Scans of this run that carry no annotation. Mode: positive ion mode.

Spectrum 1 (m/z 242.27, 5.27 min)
53.46=5, 86.40=5, 111.08=5, 133.72=6, 154.58=6,
157.08=5, 162.97=14, 217.74=5, 242.29=100, 242.32=5

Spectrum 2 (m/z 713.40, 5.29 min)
283.98=7, 295.16=8, 323.21=7, 580.79=10, 580.90=8,
601.29=8, 602.79=7, 613.76=8, 713.27=7, 713.45=100

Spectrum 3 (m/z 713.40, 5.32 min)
158.97=4, 257.15=4, 265.14=4, 335.97=4, 486.48=4,
638.76=4, 641.86=4, 702.13=4, 713.44=100, 713.57=4

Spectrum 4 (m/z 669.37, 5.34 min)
115.67=2, 226.95=2, 269.13=2, 400.92=2, 402.56=2,
440.94=2, 498.76=3, 509.15=2, 629.26=2, 669.42=100

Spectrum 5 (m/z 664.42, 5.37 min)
277.22=51, 278.22=42, 308.56=54, 435.92=46, 535.32=41,
582.74=40, 595.77=49, 602.83=46, 648.42=54, 664.47=100

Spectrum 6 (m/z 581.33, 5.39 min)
180.06=3, 243.12=3, 332.83=3, 380.83=3, 407.18=3,
462.03=3, 501.12=4, 502.14=4, 581.23=3, 581.37=100

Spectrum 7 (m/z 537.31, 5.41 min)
134.99=5, 171.07=5, 415.89=4, 419.18=4, 435.39=4,
450.82=5, 457.19=5, 510.90=4, 528.48=4, 537.34=100

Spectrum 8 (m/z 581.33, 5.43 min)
112.06=1, 159.84=1, 169.21=1, 186.09=1, 201.07=1,
232.09=1, 469.24=1, 535.77=1, 581.09=2, 581.37=100

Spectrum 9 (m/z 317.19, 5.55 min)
101.00=6, 158.08=7, 162.98=6, 173.18=7, 180.99=6,
207.10=6, 272.07=6, 281.43=6, 315.22=17, 317.21=100

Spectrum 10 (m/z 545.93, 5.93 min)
112.02=33, 143.07=100, 152.00=14, 154.00=19, 187.98=28,
189.98=30, 373.92=14, 405.91=15, 543.97=30, 545.97=40

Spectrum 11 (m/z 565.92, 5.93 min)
112.02=39, 234.03=27, 359.04=33, 434.44=26, 483.89=26,
494.00=33, 496.00=52, 529.97=28, 531.98=37, 565.95=100

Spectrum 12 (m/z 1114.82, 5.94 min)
158.96=13, 531.97=17, 533.97=21, 535.97=14, 565.95=35,
567.95=100, 568.95=22, 569.95=95, 571.94=43, 572.94=17

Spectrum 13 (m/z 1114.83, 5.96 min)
496.00=27, 497.99=17, 531.98=23, 533.97=30, 565.95=16,
567.95=100, 568.95=28, 569.95=96, 570.95=30, 571.94=40

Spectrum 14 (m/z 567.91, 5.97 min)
112.02=14, 233.59=8, 359.04=7, 395.01=8, 496.00=13,
529.98=12, 531.98=21, 533.97=16, 565.95=30, 567.95=100

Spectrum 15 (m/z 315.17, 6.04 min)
92.06=6, 141.01=6, 189.71=7, 234.27=6, 242.51=6,
247.93=6, 283.12=6, 313.21=8, 315.19=100, 315.23=31

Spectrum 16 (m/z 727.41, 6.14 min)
226.94=8, 285.23=6, 415.87=8, 530.84=7, 552.73=6,
572.74=6, 590.80=7, 674.32=6, 722.68=6, 727.46=100

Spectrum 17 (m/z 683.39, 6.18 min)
245.08=3, 287.15=4, 313.21=4, 408.07=3, 539.28=3,
596.85=3, 608.75=3, 636.83=3, 680.91=3, 683.44=100

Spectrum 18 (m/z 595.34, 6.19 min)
226.95=7, 243.12=7, 313.22=11, 314.25=9, 315.19=26,
319.26=10, 481.32=8, 543.93=9, 578.83=9, 595.38=100

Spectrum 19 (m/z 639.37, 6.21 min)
171.07=3, 251.09=3, 301.07=3, 306.79=3, 339.98=3,
349.17=3, 514.26=3, 553.30=4, 580.10=3, 639.40=100

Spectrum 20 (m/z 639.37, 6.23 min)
142.06=3, 156.08=3, 158.96=2, 171.07=3, 226.95=3,
230.12=3, 287.15=2, 338.40=2, 616.06=2, 639.41=100

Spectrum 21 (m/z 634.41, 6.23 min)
147.08=53, 158.97=55, 226.98=49, 302.16=60, 349.19=49,
383.16=54, 512.32=60, 599.40=51, 617.43=100, 634.45=79

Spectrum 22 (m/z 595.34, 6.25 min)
113.06=2, 188.11=2, 214.11=2, 301.14=2, 509.27=2,
525.79=2, 587.54=2, 590.37=2, 591.02=2, 595.38=100

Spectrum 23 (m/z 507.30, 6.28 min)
103.74=7, 138.74=6, 155.07=17, 164.11=5, 188.11=6,
259.07=6, 274.88=6, 421.93=6, 505.32=7, 507.33=100

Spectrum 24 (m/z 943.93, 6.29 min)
447.07=88, 448.07=25, 449.07=40, 450.07=13, 451.06=11,
483.04=100, 484.04=27, 485.04=82, 486.05=18, 487.04=19

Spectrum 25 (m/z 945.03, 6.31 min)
447.07=81, 448.07=19, 449.06=54, 450.07=16, 451.06=13,
483.05=100, 484.05=27, 485.04=99, 486.04=19, 487.04=33

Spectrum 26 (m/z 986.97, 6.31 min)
188.05=17, 389.11=33, 415.05=24, 417.05=19, 487.01=100,
488.01=26, 489.00=96, 490.01=51, 491.00=70, 493.00=19

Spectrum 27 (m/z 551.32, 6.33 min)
183.08=3, 354.52=3, 360.93=4, 400.34=3, 447.06=3,
483.04=3, 485.04=8, 487.05=3, 529.00=4, 551.36=100

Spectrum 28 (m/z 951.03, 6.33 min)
447.07=39, 448.07=18, 449.06=69, 450.07=25, 451.06=22,
483.04=27, 485.04=100, 486.04=33, 487.04=85, 488.04=19

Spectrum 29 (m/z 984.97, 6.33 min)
389.11=27, 415.06=35, 417.06=24, 427.08=17, 487.01=92,
488.01=25, 489.01=100, 490.01=42, 491.00=29, 492.01=14

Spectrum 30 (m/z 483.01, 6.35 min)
202.06=11, 219.10=9, 359.20=10, 397.07=8, 447.07=100,
448.07=23, 449.07=70, 450.07=23, 451.06=17, 483.05=55

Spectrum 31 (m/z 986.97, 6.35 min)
389.12=38, 401.05=13, 415.06=22, 416.06=12, 487.01=54,
488.01=28, 489.00=100, 490.01=18, 491.00=58, 524.99=22

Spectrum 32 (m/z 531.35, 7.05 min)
140.15=11, 158.97=10, 186.13=9, 281.85=9, 282.94=9,
438.84=11, 466.89=9, 489.53=9, 520.03=13, 531.39=100

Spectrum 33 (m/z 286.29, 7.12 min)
48.81=6, 116.11=7, 158.12=6, 196.98=7, 197.08=6,
220.94=7, 248.82=6, 277.08=8, 284.33=39, 286.31=100

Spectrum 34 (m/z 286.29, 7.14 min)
65.43=8, 83.28=9, 147.97=8, 215.06=9, 220.93=9,
241.95=8, 265.14=8, 284.34=29, 286.22=9, 286.31=100

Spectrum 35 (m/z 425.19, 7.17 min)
235.67=8, 288.93=13, 300.93=9, 339.48=8, 362.89=7,
365.14=7, 373.94=10, 419.19=9, 421.19=8, 425.21=100

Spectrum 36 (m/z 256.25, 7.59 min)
101.95=4, 102.09=5, 102.93=4, 107.18=4, 111.12=4,
116.11=3, 122.45=3, 137.09=4, 219.14=3, 256.26=100

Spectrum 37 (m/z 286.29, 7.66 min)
98.10=7, 119.13=8, 137.14=6, 151.88=8, 205.05=7,
206.13=7, 217.11=6, 226.81=6, 284.33=19, 286.31=100

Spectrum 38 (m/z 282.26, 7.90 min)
97.10=15, 111.11=14, 149.14=16, 163.15=14, 198.18=11,
247.24=17, 248.24=12, 265.26=38, 266.26=14, 282.28=100

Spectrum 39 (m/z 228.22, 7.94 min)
128.95=6, 146.11=4, 158.96=10, 161.06=4, 163.94=5,
186.96=5, 187.12=4, 196.21=4, 210.22=4, 228.23=100

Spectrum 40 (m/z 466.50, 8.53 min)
182.99=9, 214.25=9, 263.13=8, 265.96=8, 345.68=9,
416.73=9, 419.19=9, 466.32=17, 466.54=100, 466.82=13

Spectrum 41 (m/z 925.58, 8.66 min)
120.99=10, 294.96=9, 382.84=10, 399.22=9, 565.96=13,
634.89=10, 922.00=100, 923.02=44, 924.02=11, 925.65=13

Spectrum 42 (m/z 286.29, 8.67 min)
67.56=6, 143.08=7, 144.62=7, 161.40=7, 216.14=7,
220.94=10, 266.29=7, 268.29=8, 284.29=22, 286.31=100

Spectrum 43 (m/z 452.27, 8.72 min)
167.02=12, 191.99=11, 251.05=13, 280.20=11, 366.26=12,
383.85=12, 429.13=11, 445.02=12, 450.29=13, 452.30=100

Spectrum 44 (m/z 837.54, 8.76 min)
143.81=9, 226.95=39, 244.92=8, 294.94=8, 430.99=8,
437.17=8, 566.88=11, 583.26=8, 819.12=9, 837.59=100

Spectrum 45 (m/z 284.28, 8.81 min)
88.07=6, 97.07=6, 103.20=6, 146.09=7, 156.14=6,
219.61=7, 228.89=6, 244.26=5, 279.90=7, 284.29=100

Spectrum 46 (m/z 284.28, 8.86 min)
56.17=4, 134.11=4, 149.13=4, 171.15=4, 189.12=4,
209.19=4, 217.02=5, 241.16=4, 247.13=5, 284.30=100

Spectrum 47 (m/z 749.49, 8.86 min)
61.07=7, 207.00=8, 570.89=6, 709.38=48, 710.39=18,
711.37=29, 711.44=9, 712.38=17, 713.37=9, 749.53=100

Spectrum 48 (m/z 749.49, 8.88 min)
226.95=11, 235.13=9, 419.23=9, 693.34=13, 709.38=92,
710.39=45, 711.38=41, 712.38=18, 749.38=8, 749.54=100

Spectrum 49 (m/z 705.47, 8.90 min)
158.96=10, 175.81=6, 226.95=12, 233.10=5, 253.29=5,
362.92=5, 371.22=5, 430.91=9, 470.02=5, 705.51=100

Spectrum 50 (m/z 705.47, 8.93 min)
158.96=4, 167.06=4, 226.95=13, 362.93=6, 430.91=4,
498.91=4, 618.39=4, 641.14=4, 665.00=4, 705.51=100

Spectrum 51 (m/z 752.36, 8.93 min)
646.37=8, 696.71=10, 709.38=100, 710.38=55, 711.38=35,
712.38=23, 713.39=8, 749.55=21, 750.53=14, 752.53=8

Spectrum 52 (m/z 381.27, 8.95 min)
48.49=9, 265.63=10, 282.28=9, 302.89=8, 339.86=8,
340.87=8, 379.28=18, 379.33=9, 381.22=8, 381.30=100

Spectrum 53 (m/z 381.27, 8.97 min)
109.10=7, 151.10=4, 182.00=3, 341.25=4, 347.79=4,
361.35=4, 377.57=3, 379.30=7, 381.09=4, 381.30=100

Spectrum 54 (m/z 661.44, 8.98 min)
185.13=6, 208.86=7, 219.06=5, 253.88=6, 291.20=5,
302.53=5, 381.30=10, 560.02=5, 597.93=5, 661.49=100

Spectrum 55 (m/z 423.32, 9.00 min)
183.13=5, 209.56=5, 233.07=5, 278.62=5, 279.13=5,
288.92=17, 347.24=5, 350.40=5, 385.23=6, 423.34=100

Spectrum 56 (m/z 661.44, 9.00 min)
201.10=7, 245.13=7, 263.13=8, 306.28=7, 381.29=10,
388.24=8, 391.29=8, 430.90=7, 507.14=7, 661.49=100

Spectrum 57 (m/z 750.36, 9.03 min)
320.88=8, 479.12=8, 696.34=8, 709.38=100, 710.39=47,
711.38=56, 712.38=28, 713.39=10, 713.42=10, 750.54=19

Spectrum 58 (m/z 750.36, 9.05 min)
158.97=21, 296.80=12, 481.18=15, 694.36=12, 709.38=100,
710.38=73, 711.38=90, 712.39=58, 713.38=24, 746.85=12

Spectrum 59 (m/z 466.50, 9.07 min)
228.95=8, 352.63=8, 374.15=8, 382.21=8, 424.23=8,
460.22=8, 466.32=12, 466.53=100, 466.61=12, 466.80=8

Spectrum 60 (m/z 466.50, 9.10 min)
135.05=8, 214.25=6, 226.96=8, 242.29=28, 264.93=7,
323.24=6, 354.25=7, 422.07=6, 466.26=13, 466.53=100

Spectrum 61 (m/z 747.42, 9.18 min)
226.96=10, 385.24=29, 386.24=15, 387.28=10, 631.43=10,
693.35=9, 694.36=10, 709.38=100, 710.38=46, 711.38=10

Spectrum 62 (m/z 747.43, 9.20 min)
232.10=7, 385.23=47, 386.24=21, 511.35=9, 631.41=7,
653.29=9, 694.33=7, 709.38=100, 710.39=50, 711.37=21

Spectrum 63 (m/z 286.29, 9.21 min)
110.45=8, 113.06=8, 141.17=7, 220.93=11, 228.56=10,
230.12=10, 282.24=12, 284.22=8, 284.29=40, 286.31=100

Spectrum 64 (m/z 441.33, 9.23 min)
100.08=10, 158.97=8, 223.10=9, 248.64=9, 259.12=7,
297.17=8, 364.27=10, 408.27=9, 417.87=11, 441.36=100

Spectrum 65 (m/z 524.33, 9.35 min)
145.10=8, 214.16=12, 273.19=9, 293.06=10, 504.74=11,
521.48=9, 521.80=9, 522.60=100, 524.36=56, 524.60=11

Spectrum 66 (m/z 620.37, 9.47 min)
188.11=6, 243.15=5, 509.29=6, 521.41=5, 552.21=7,
617.93=7, 618.43=12, 620.09=6, 620.41=100, 620.71=6

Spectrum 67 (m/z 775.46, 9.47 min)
145.10=6, 147.12=7, 153.13=6, 189.16=7, 230.93=6,
362.93=8, 397.68=7, 399.25=100, 400.25=33, 401.26=11

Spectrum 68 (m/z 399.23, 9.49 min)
123.08=3, 137.27=3, 164.67=3, 230.16=3, 240.26=3,
250.19=3, 395.95=3, 397.31=6, 399.19=4, 399.25=100

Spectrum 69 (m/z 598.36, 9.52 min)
158.96=8, 174.14=9, 226.96=14, 262.08=8, 282.98=9,
329.76=7, 332.82=8, 595.45=8, 596.42=13, 598.40=100

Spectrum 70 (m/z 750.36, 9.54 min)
226.95=6, 263.12=5, 399.25=6, 693.35=9, 709.38=100,
710.38=51, 711.38=88, 712.38=25, 713.39=6, 750.41=5

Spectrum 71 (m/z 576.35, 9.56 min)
102.27=5, 133.09=8, 242.92=5, 442.87=5, 449.32=5,
477.86=5, 565.91=5, 566.39=5, 574.41=5, 576.39=100

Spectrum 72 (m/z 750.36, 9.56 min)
158.97=7, 693.34=6, 694.35=12, 695.35=8, 708.46=5,
709.38=100, 710.38=61, 711.38=51, 712.38=34, 713.39=11

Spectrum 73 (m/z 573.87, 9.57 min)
149.10=73, 200.95=87, 226.95=78, 348.79=73, 385.36=75,
506.14=79, 542.25=83, 554.96=100, 570.33=97, 571.85=94

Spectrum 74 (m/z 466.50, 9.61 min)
239.31=4, 242.28=4, 262.92=4, 300.73=4, 357.19=4,
371.16=4, 399.25=13, 400.25=3, 466.33=4, 466.54=100

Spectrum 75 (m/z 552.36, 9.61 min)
177.11=62, 184.89=53, 226.95=76, 276.15=56, 453.45=56,
529.05=52, 543.87=53, 549.38=100, 550.61=77, 552.39=99

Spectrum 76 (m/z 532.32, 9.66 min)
133.08=9, 166.10=7, 400.26=6, 421.25=6, 517.59=7,
521.86=7, 525.38=6, 530.38=11, 530.53=6, 532.36=100

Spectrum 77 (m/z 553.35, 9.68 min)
188.12=7, 200.95=12, 243.18=7, 482.95=8, 488.86=8,
518.37=8, 550.63=13, 550.90=7, 551.35=9, 553.38=100

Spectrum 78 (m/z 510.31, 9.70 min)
166.09=5, 171.11=6, 256.29=5, 308.90=7, 337.68=6,
481.25=6, 508.58=12, 510.06=7, 510.34=100, 510.58=6

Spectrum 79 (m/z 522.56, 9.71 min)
69.21=7, 184.89=7, 238.94=8, 279.16=8, 443.13=7,
456.17=7, 460.16=7, 490.43=7, 520.39=7, 522.60=100

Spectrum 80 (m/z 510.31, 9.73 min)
48.75=5, 161.13=6, 226.96=6, 260.91=5, 313.74=5,
373.22=8, 390.18=6, 508.38=7, 508.58=12, 510.35=100

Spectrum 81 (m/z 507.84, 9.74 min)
90.98=100, 199.13=98, 226.95=96, 227.05=87, 316.80=89,
397.24=100, 467.15=85, 472.26=91, 485.33=87, 507.87=94

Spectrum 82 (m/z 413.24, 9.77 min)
109.06=5, 211.89=8, 242.30=5, 359.75=6, 371.16=6,
373.16=5, 410.47=17, 411.34=11, 411.48=15, 413.27=100

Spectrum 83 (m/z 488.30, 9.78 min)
368.26=7, 413.27=9, 444.23=6, 445.32=6, 477.34=6,
477.84=7, 485.12=7, 485.29=6, 485.34=6, 488.33=100

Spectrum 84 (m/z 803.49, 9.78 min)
184.07=10, 294.94=10, 372.48=10, 412.57=10, 413.27=100,
414.27=32, 485.24=9, 570.30=10, 702.88=11, 803.53=10

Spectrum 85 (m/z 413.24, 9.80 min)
285.14=4, 312.78=3, 315.15=3, 354.59=4, 371.16=9,
410.47=14, 411.20=4, 411.48=14, 413.08=3, 413.27=100

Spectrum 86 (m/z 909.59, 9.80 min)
226.95=36, 288.93=11, 362.93=21, 523.59=12, 634.89=12,
702.86=12, 770.86=13, 839.48=10, 840.49=14, 909.64=100

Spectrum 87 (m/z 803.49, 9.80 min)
158.97=11, 184.07=10, 362.93=15, 412.28=11, 413.27=100,
413.33=10, 414.27=47, 467.24=11, 494.56=10, 735.49=13

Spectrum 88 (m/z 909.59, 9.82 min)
74.73=9, 226.95=14, 242.92=9, 281.11=8, 362.92=8,
498.90=11, 522.60=8, 523.59=7, 839.49=9, 909.65=100

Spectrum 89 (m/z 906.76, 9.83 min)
78.83=22, 158.96=34, 226.95=100, 362.93=49, 430.92=34,
466.24=19, 630.84=19, 634.87=27, 702.86=28, 793.77=20

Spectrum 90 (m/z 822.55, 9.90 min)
200.95=7, 226.94=7, 329.27=9, 429.24=19, 430.24=9,
431.04=7, 433.32=13, 474.40=9, 822.36=8, 822.60=100

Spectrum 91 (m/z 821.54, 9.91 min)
184.08=3, 226.95=4, 270.99=2, 413.26=2, 429.25=7,
430.25=3, 482.66=2, 817.51=3, 818.51=3, 821.59=100

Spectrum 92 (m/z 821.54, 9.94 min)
301.18=3, 352.81=2, 414.28=3, 429.24=15, 430.24=4,
491.36=3, 563.34=2, 621.41=3, 818.45=2, 821.60=100

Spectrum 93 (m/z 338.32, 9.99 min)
149.13=5, 156.14=5, 219.22=5, 219.71=6, 226.21=7,
240.22=8, 268.26=8, 303.30=10, 321.31=27, 338.34=100

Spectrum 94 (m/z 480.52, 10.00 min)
189.02=4, 255.76=3, 373.16=3, 413.27=100, 413.33=3,
414.27=27, 415.26=5, 415.31=3, 477.30=3, 480.55=24

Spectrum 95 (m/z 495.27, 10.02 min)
201.96=4, 226.96=5, 309.17=3, 413.27=3, 414.26=8,
430.95=3, 431.26=3, 492.55=4, 495.30=100, 495.56=5

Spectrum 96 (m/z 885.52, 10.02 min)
301.14=7, 413.27=45, 414.27=11, 494.56=8, 495.30=100,
495.57=8, 496.30=40, 497.31=11, 498.90=3, 885.58=6

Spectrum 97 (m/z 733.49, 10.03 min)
190.06=1, 263.13=1, 335.25=1, 413.27=2, 446.87=1,
454.40=2, 543.28=2, 632.52=1, 733.44=1, 733.54=100

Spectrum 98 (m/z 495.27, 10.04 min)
226.95=12, 270.31=7, 415.28=11, 421.21=7, 427.28=15,
428.31=7, 449.16=8, 493.55=8, 495.30=100, 495.57=36

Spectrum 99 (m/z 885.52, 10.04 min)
218.70=9, 226.95=11, 362.93=17, 413.27=51, 414.27=11,
494.56=42, 495.30=100, 495.57=25, 496.30=34, 497.44=10

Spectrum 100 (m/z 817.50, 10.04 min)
301.14=13, 413.27=100, 414.27=35, 427.28=75, 428.28=23,
429.24=34, 429.28=11, 430.24=13, 592.50=8, 817.51=19

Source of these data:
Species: Cyanobacteria
Mass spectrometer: maXis
Preparation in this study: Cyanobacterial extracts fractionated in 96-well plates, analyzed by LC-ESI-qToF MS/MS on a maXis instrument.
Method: LC-ESI-qToF MS/MS, maXis
Title: Cyanobacteria
